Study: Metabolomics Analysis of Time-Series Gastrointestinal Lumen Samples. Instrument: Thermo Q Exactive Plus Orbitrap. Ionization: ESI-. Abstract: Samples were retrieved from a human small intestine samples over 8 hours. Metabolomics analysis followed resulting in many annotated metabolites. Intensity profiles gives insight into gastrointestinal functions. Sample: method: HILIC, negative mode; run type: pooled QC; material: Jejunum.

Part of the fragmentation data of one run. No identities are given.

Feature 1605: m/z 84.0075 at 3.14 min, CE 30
61.7668;83, 78.0324;100, 84.0072;86

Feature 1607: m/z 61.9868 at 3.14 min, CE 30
61.9867;100

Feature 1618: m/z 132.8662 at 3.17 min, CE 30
59.7911;1, 63.2386;1, 73.9070;1, 79.8687;1, 110.2874;1, 132.8661;100

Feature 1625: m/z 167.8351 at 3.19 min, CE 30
62.9151;1, 117.0519;1, 132.8661;100, 167.8352;22

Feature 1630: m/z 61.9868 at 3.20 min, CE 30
61.9867;100

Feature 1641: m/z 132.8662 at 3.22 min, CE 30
56.9778;1, 75.1098;1, 132.8661;100

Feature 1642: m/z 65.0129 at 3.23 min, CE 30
53.3823;1, 65.0129;100

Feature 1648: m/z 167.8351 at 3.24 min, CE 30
127.2706;1, 132.8661;100, 167.8353;22

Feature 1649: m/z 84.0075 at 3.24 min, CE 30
60.4765;87, 76.2120;100, 78.9310;94

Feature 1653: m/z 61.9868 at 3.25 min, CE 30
61.9867;100

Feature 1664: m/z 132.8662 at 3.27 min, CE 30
51.2492;1, 66.5500;1, 89.5458;1, 90.4377;1, 104.0847;2, 132.8661;100

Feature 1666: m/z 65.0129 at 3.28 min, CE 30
64.0049;2, 64.9440;1, 65.0129;100

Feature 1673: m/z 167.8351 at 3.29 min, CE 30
132.8661;100, 167.8351;19

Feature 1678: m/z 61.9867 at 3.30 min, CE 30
61.9867;100

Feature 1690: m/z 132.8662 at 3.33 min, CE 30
50.4913;2, 80.7136;1, 115.9000;2, 132.8661;100

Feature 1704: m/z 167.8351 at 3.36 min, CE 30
108.9034;1, 132.8662;100, 167.8351;20

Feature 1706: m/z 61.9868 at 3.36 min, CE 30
61.9867;100

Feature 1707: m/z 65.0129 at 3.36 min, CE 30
50.9964;1, 59.9686;1, 65.0129;100

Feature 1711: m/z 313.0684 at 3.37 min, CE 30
57.1038;73, 66.3580;80, 68.3638;64, 71.1951;89, 86.1636;84, 91.6434;71, 123.8338;74, 128.3962;73, 152.2046;72, 157.5593;100, 203.6817;67, 313.0698;90

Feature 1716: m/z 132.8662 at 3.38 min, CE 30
53.1171;1, 54.5926;1, 71.5408;1, 132.8662;100

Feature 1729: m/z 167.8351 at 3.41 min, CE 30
123.8530;1, 132.8661;100, 139.9969;1, 167.8354;22

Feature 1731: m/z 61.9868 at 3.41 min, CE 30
61.9867;100

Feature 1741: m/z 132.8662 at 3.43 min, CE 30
132.8661;100, 132.8977;1

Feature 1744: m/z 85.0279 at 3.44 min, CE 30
57.3412;21, 64.9929;21, 74.8650;23, 85.0279;100

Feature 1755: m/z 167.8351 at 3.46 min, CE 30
79.9242;1, 132.8661;100, 134.9381;1, 167.8349;24

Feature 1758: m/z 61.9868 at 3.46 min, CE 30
61.9867;100

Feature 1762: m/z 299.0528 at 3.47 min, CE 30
51.0778;63, 53.5634;61, 98.4643;60, 114.0542;100, 117.4755;60, 218.4742;64, 270.8974;68

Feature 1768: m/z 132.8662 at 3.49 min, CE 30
56.3711;1, 57.1590;1, 91.0464;1, 100.5180;1, 132.8661;100

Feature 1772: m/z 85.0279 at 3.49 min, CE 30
69.8894;10, 79.0787;9, 85.0277;100

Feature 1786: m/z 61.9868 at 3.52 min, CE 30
61.9867;100

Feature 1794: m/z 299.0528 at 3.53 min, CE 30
50.4658;100

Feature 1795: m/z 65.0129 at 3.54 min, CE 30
64.0051;2, 65.0129;100

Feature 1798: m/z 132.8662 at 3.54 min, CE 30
73.1170;2, 117.2274;2, 118.9268;2, 132.8661;100

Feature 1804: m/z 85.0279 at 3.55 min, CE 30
52.0735;54, 82.3411;76, 85.0278;100

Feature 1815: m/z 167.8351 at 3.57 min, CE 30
55.8650;1, 58.1707;1, 61.2565;1, 68.6163;1, 75.4598;1, 86.5382;1, 132.8662;100, 167.8352;19

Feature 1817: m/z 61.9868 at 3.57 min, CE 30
61.9867;100

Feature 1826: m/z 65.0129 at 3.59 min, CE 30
64.0051;2, 64.9444;1, 65.0129;100

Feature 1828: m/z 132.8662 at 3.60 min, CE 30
59.4982;1, 59.9345;2, 82.6555;2, 98.8289;2, 123.3396;2, 132.8662;100

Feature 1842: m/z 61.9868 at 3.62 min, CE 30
61.9867;100

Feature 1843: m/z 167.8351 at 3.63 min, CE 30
132.8661;100, 167.8349;19

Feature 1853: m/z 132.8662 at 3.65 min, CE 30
87.5092;2, 104.7855;2, 130.3188;1, 132.8661;100

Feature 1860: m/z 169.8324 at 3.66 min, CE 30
60.7086;1, 67.2277;1, 77.7620;1, 92.4312;1, 132.8662;33, 134.8637;100, 169.8324;27

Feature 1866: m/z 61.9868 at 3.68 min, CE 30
61.9867;100

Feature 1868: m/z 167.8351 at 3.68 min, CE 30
67.9962;1, 68.0866;1, 91.9688;2, 132.8661;100, 167.8350;25

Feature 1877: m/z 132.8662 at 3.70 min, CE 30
53.5270;2, 55.4806;2, 88.7780;1, 112.5200;2, 132.8662;100

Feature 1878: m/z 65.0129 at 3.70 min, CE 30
53.1743;1, 55.1355;1, 55.8235;1, 65.0129;100

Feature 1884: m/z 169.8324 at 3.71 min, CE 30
51.8905;1, 60.4986;1, 119.3053;1, 132.8662;29, 134.8637;100, 169.8322;28

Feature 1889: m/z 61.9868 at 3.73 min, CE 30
61.9867;100

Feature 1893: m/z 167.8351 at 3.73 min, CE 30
51.0200;1, 132.8662;100, 140.8798;2, 157.8760;2, 167.8351;23

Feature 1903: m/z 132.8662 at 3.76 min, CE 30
57.0329;2, 69.0540;2, 87.0434;25, 115.0385;4, 132.8662;100

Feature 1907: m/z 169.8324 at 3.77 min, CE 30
132.8662;31, 134.8636;100, 169.8322;30

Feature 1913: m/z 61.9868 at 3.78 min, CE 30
61.9867;100

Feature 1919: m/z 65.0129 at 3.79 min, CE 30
64.0053;2, 65.0129;100

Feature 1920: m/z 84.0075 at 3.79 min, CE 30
58.3502;99, 59.1822;76, 71.0472;100, 79.5598;77

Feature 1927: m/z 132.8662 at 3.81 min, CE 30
59.0125;2, 87.0436;14, 132.8662;100

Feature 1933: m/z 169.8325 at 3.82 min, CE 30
132.8662;35, 134.8637;100, 153.0181;2, 169.8324;24

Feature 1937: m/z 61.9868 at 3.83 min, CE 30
61.9867;100

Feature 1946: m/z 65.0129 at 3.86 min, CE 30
64.0049;2, 64.9443;1, 65.0129;100

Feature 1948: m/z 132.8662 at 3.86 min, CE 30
50.6869;2, 53.6227;2, 72.0101;2, 79.2822;2, 81.7967;2, 94.8103;2, 125.7091;2, 132.8661;100

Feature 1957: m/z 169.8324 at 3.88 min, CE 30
132.8662;31, 134.8637;100, 157.8173;1, 169.8327;28
